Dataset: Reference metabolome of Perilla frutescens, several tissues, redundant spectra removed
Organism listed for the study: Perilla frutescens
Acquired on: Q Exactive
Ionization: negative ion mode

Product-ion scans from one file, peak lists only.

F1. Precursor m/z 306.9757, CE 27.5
mz,intensity
61.9883,100
164.9639,63
165.9647,4
206.9744,26
306.9752,19

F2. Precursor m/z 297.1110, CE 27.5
mz,intensity
56.0540,32
59.0137,61
63.9910,34
66.9165,31
71.0138,53
72.9057,33
81.0649,34
83.0500,50
86.0006,49
109.0292,50
133.0295,54
135.0456,100
142.8674,46
145.0302,41
147.0088,73
147.0461,33
211.0401,41
253.0526,39

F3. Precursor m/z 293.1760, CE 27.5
mz,intensity
71.0138,8
177.0921,6
192.1154,7
205.1232,8
220.1468,49
221.1544,100
222.1580,8
236.1053,70
237.1091,6
293.1761,9

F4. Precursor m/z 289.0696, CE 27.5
mz,intensity
64.7116,29
65.6308,32
70.7475,63
70.7511,61
102.6833,26
139.3803,32
192.9567,31
206.0481,34
283.4709,31
289.0691,100

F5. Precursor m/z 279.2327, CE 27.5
mz,intensity
59.0139,1
96.9602,4
121.0324,1
134.8950,1
167.0016,1
193.0548,1
234.1042,1
235.1003,12
236.1034,1
243.7907,1
259.8996,1
261.2210,1
279.2328,100

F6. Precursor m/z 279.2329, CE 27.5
mz,intensity
59.0138,1
71.2559,1
279.2329,100

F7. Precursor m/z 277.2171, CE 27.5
mz,intensity
71.2574,1
93.0738,1
137.9491,1
277.2172,100

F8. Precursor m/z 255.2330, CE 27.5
mz,intensity
70.1363,1
255.2331,100

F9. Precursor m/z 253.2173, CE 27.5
mz,intensity
59.0138,1
253.2172,100

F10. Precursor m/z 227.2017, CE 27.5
mz,intensity
70.2570,2
227.2017,100

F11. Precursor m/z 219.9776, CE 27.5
mz,intensity
59.0138,7
61.9883,100
219.9777,3

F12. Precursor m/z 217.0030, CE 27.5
mz,intensity
59.0138,100
174.9924,27
217.0029,26

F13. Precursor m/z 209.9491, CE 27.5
mz,intensity
61.9883,100
209.9490,28

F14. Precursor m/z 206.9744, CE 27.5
mz,intensity
61.9883,100
206.9744,7

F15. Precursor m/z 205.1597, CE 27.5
mz,intensity
161.0245,1
162.8937,1
189.1287,2
205.1596,100

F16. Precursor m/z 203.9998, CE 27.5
mz,intensity
59.0138,5
61.9883,100

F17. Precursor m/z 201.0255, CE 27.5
mz,intensity
59.0138,100
157.0357,7
201.0254,13

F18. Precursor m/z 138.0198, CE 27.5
mz,intensity
108.0218,73
109.0251,4
138.0197,100

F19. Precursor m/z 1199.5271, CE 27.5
mz,intensity
133.0296,4
137.0245,3
178.0272,4
283.1340,10
301.1447,6
315.1603,7
327.1603,5
1037.4966,100
1038.4983,21

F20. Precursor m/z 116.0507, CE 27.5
mz,intensity
73.0295,30
99.0088,2
99.9258,76
116.0507,100

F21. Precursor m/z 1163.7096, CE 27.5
mz,intensity
277.2172,9
397.1349,26
415.1457,8
487.3427,100
488.3461,11
675.3594,6

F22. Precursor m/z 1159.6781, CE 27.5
mz,intensity
277.2170,5
397.1348,12
415.1454,4
453.3008,38
454.3043,5
483.3114,100
484.3148,11

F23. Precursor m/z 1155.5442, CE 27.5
mz,intensity
79.9574,6
80.9652,32
94.9809,8
148.9915,4
164.9863,8
225.0074,13
299.0443,3
577.2685,100
578.2719,11

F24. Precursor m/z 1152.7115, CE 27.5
mz,intensity
117.0347,24
119.0503,11
145.0296,60
163.0403,7
279.2328,33
504.3098,63
505.3135,5
589.3900,3
633.3796,100
634.3826,15

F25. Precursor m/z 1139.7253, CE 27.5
mz,intensity
421.3114,4
441.3374,7
457.3335,4
485.3273,7
503.3376,100
504.3412,9
1139.7247,7

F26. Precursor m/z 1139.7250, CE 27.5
mz,intensity
485.3271,16
503.3377,100
504.3412,10
635.3799,7

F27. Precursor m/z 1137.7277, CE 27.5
mz,intensity
83.0502,7
225.1607,9
373.2228,4
415.2332,6
451.3290,7
677.4965,100
678.4996,14

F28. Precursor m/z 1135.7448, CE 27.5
mz,intensity
132.0217,6
133.0296,10
134.0374,6
160.0166,22
175.0400,22
193.0504,6
471.3474,17
648.3674,4
663.3899,100
664.3933,16

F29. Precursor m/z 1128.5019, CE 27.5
mz,intensity
137.0245,3
277.2170,5
283.1342,9
301.1441,4
315.1601,6
327.1606,5
903.4750,100
904.4781,16
1065.5043,5

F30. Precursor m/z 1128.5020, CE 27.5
mz,intensity
133.0296,4
178.0269,4
283.1339,10
301.1448,6
315.1601,7
327.1600,6
397.1348,9
398.1383,6
399.1388,3
471.3477,16
472.3512,24
473.3543,14
903.4747,100
904.4778,15
1065.5031,4

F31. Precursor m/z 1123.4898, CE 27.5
mz,intensity
78.9590,58
96.9697,4
152.9958,64
171.0063,17
227.0329,4
245.0430,79
253.2172,41
481.2571,100
482.2595,8
1123.4897,17

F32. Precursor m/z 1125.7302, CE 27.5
mz,intensity
89.0244,4
101.0244,4
255.2329,11
397.1349,38
415.1455,11
471.3476,100
472.3510,10
653.3752,11

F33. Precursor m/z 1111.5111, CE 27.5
mz,intensity
108.0218,58
109.0297,14
152.0115,47
153.0193,15
239.0713,7
445.1138,100
446.1172,8

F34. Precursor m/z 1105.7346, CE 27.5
mz,intensity
117.0347,19
119.0503,7
145.0296,49
163.0401,5
471.3478,14
633.3794,100
634.3829,14

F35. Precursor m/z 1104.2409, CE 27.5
mz,intensity
109.0296,5
117.0347,42
119.0503,19
133.0296,7
135.0452,62
143.0503,8
145.0295,100
161.0244,20
163.0401,29
179.0349,69
187.0399,11
267.0662,15
311.0561,20
341.0664,7
464.1350,9
491.0986,4
524.1559,36
525.1589,3
1028.3274,8

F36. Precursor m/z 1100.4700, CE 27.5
mz,intensity
137.0245,4
178.0275,5
211.1341,3
283.1339,10
301.1444,6
315.1598,8
327.1595,6
875.4435,100
876.4464,17
1037.4744,4

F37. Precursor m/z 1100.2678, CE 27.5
mz,intensity
123.0452,6
133.0296,26
135.0453,22
161.0245,100
162.0278,4
179.0350,13
197.0455,16
341.0670,4
359.0773,50
360.0818,4
539.1201,4
719.1617,27
720.1648,3

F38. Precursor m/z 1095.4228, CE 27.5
mz,intensity
109.0295,3
133.0296,10
134.0376,3
135.0453,89
149.0244,5
161.0244,29
177.0193,3
179.0350,100
180.0384,3
267.0661,21
311.0561,35
341.0666,14
491.0983,24

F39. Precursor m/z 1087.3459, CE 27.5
mz,intensity
106.0663,6
122.0613,3
134.0612,21
135.0453,22
161.0244,7
179.0351,4
251.1191,4
277.0980,6
285.1242,6
291.1131,4
293.1292,4
305.1292,4
319.1089,7
337.1196,4
466.1768,5
484.1880,4
510.1668,8
528.1769,7
570.1876,6
588.1982,19
602.2141,8
607.2568,6
620.2256,5
651.2460,25
683.2718,18
768.2408,100
769.2440,15
800.2673,16

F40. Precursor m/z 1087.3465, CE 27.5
mz,intensity
106.0664,5
122.0612,7
133.0295,5
134.0612,21
135.0454,11
161.0244,18
179.0345,6
213.1034,9
239.1187,9
241.1342,5
277.0984,5
285.1245,22
293.1292,6
319.1095,5
358.1563,9
359.0760,4
400.1670,9
565.2438,4
602.2141,12
607.2565,14
620.2252,15
651.2460,38
683.2720,100
684.2745,14
768.2413,11
800.2672,17
849.2891,9
863.3155,8

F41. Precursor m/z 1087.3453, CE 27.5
mz,intensity
106.0663,5
134.0613,16
135.0453,15
251.1189,3
277.0981,4
291.1135,3
319.1088,5
466.1781,4
482.1730,4
484.1889,3
510.1670,6
528.1779,6
570.1889,4
588.1987,18
602.2147,5
651.2455,7
683.2714,4
768.2411,100
769.2443,16
800.2678,14

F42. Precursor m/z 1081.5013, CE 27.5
mz,intensity
133.0295,3
137.0245,4
178.0272,5
283.1340,10
301.1444,5
309.1489,3
315.1601,7
327.1595,6
919.4696,100
920.4732,16

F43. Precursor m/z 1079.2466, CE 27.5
mz,intensity
123.0453,8
133.0296,27
135.0453,20
161.0245,100
162.0279,4
179.0351,16
197.0455,20
359.0773,72
360.0813,6

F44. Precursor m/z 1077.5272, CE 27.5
mz,intensity
148.0531,100
149.0562,4
163.0765,90
164.0795,4
503.3379,17

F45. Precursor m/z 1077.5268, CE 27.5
mz,intensity
148.0531,100
149.0562,3
163.0765,85
164.0797,4
203.0561,5
485.3274,5
503.3377,66
504.3411,8

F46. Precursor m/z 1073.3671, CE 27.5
mz,intensity
106.0664,5
122.0613,10
134.0613,17
188.0716,5
213.1032,5
239.1188,6
277.0981,5
279.0777,5
285.1243,12
293.0935,16
294.0998,5
295.1087,8
307.1092,6
337.0826,11
400.1660,7
442.1774,7
486.1655,5
502.1982,5
546.1891,9
560.2045,7
592.2300,20
607.2586,7
639.2824,15
651.2454,9
683.2720,100
684.2762,17
715.2984,77
716.3015,12

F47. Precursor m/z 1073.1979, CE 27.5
mz,intensity
109.0295,73
133.0296,5
135.0453,8
147.0452,6
159.0452,27
161.0244,4
175.0400,5
203.0349,17
254.0578,4
267.0672,3
269.0819,31
313.0717,14
357.0614,100
358.0649,7

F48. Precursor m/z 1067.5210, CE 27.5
mz,intensity
137.0245,3
178.0273,4
279.2328,7
283.1340,11
301.1447,4
315.1599,7
327.1599,6
905.4902,100
906.4937,19

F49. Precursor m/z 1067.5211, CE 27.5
mz,intensity
133.0298,4
137.0247,4
151.0400,4
178.0271,4
211.1339,4
279.2332,3
283.1342,9
301.1449,6
315.1600,7
327.1600,6
905.4901,100
906.4937,17

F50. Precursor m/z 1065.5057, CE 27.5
mz,intensity
133.0296,3
137.0244,4
178.0270,4
277.2172,6
283.1340,12
301.1447,5
315.1599,8
327.1598,6
903.4744,100
904.4777,18

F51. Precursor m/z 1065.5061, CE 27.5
mz,intensity
133.0296,4
137.0246,4
178.0270,4
211.1340,3
283.1340,11
301.1444,6
315.1598,8
327.1599,6
903.4745,100
904.4780,19
